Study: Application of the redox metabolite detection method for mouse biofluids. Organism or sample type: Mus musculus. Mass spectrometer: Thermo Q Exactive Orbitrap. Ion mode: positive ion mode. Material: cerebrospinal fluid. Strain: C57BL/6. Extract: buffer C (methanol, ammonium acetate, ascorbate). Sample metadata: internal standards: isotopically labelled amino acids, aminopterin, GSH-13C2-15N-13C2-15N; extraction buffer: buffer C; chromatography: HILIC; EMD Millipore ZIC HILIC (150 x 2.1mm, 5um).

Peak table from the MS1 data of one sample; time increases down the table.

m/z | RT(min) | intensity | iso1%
512.105 | 11.10 | 2.4e4 | -
124.041 | 11.10 | 2.3e4 | -
312.167 | 11.10 | 2.0e4 | -
155.118 | 11.10 | 2.0e4 | -
311.028 | 11.14 | 5.4e4 | -
269.038 | 11.14 | 4.0e4 | -
164.055 | 11.14 | 3.4e4 | -
217.107 | 11.14 | 3.1e4 | -
186.185 | 11.14 | 2.9e4 | -
122.060 | 11.14 | 2.5e4 | -
127.112 | 11.14 | 2.4e4 | -
234.028 | 11.14 | 2.3e4 | -
247.056 | 11.18 | 9.9e4 | -
350.155 | 11.18 | 7.5e4 | -
406.058 | 11.18 | 5.6e4 | -
181.122 | 11.18 | 3.5e4 | -
407.129 | 11.18 | 3.3e4 | -
317.032 | 11.18 | 3.3e4 | -
603.140 | 11.18 | 3.0e4 | -
384.076 | 11.18 | 2.7e4 | -
229.235 | 11.18 | 2.4e4 | -
343.053 | 11.18 | 2.4e4 | -
251.046 | 11.18 | 2.1e4 | -
332.005 | 11.18 | 1.9e4 | -
490.982 | 11.18 | 1.9e4 | -
309.984 | 11.21 | 5.3e4 | -
334.984 | 11.21 | 5.1e4 | -
388.048 | 11.21 | 3.7e4 | -
182.012 | 11.21 | 3.3e4 | -
294.227 | 11.21 | 3.3e4 | -
163.112 | 11.21 | 2.3e4 | -
169.086 | 11.21 | 1.7e4 | -
404.994 | 11.25 | 5.1e4 | -
356.966 | 11.25 | 4.7e4 | -
461.016 | 11.25 | 2.7e4 | -
368.082 | 11.25 | 2.3e4 | -
226.097 | 11.25 | 2.2e4 | -
237.169 | 11.25 | 1.7e4 | -
477.098 | 11.29 | 4.3e4 | -
498.970 | 11.29 | 3.6e4 | -
294.007 | 11.29 | 3.4e4 | -
118.068 | 11.29 | 3.2e4 | -
168.123 | 11.29 | 3.1e4 | -
101.060 | 11.29 | 2.9e4 | -
685.201 | 11.29 | 2.7e4 | -
131.085 | 11.29 | 2.5e4 | -
759.220 | 11.29 | 2.3e4 | -
290.948 | 11.29 | 2.2e4 | -
283.018 | 11.29 | 2.0e4 | -
191.128 | 11.29 | 1.9e4 | -
451.119 | 11.29 | 1.8e4 | -
195.138 | 11.29 | 1.8e4 | -
158.117 | 11.29 | 1.7e4 | -
427.094 | 11.32 | 1.0e5 | -
240.032 | 11.32 | 4.1e4 | -
308.950 | 11.32 | 3.9e4 | -
226.159 | 11.32 | 3.4e4 | -
449.076 | 11.32 | 3.2e4 | -
182.190 | 11.32 | 3.0e4 | -
220.182 | 11.32 | 3.0e4 | -
256.010 | 11.32 | 2.6e4 | -
204.087 | 11.32 | 2.4e4 | -
173.165 | 11.32 | 2.1e4 | -
118.050 | 11.32 | 1.8e4 | -
215.164 | 11.32 | 1.8e4 | -
129.066 | 11.32 | 1.7e4 | -
332.060 | 11.32 | 1.7e4 | -
202.990 | 11.36 | 4.0e4 | -
149.071 | 11.36 | 2.8e4 | -
185.154 | 11.36 | 2.4e4 | -
268.190 | 11.36 | 2.2e4 | -
284.981 | 11.36 | 2.2e4 | -
448.290 | 11.36 | 2.1e4 | -
252.123 | 11.36 | 1.9e4 | -
125.038 | 11.39 | 3.6e4 | -
445.119 | 11.39 | 2.7e4 | -
160.120 | 11.39 | 2.6e4 | -
686.199 | 11.39 | 1.8e4 | -
168.138 | 11.39 | 1.7e4 | -
96.957 | 11.39 | 1.7e4 | -
292.972 | 11.43 | 2.9e4 | -
179.064 | 11.43 | 2.6e4 | -
198.001 | 11.43 | 2.5e4 | -
435.300 | 11.43 | 2.5e4 | -
476.393 | 11.43 | 2.4e4 | -
162.929 | 11.43 | 2.4e4 | -
144.927 | 11.43 | 2.3e4 | -
368.070 | 11.43 | 2.2e4 | -
484.129 | 11.43 | 2.1e4 | -
79.021 | 11.43 | 2.0e4 | -
136.950 | 11.43 | 1.6e4 | -
237.196 | 11.47 | 2.2e4 | -
573.490 | 11.47 | 2.1e4 | -
142.086 | 11.47 | 2.1e4 | -
139.018 | 11.50 | 1.1e5 | -
265.111 | 11.50 | 4.1e4 | -
229.045 | 11.50 | 3.6e4 | -
211.169 | 11.50 | 2.3e4 | -
664.461 | 11.50 | 2.3e4 | -
166.107 | 11.50 | 2.1e4 | -
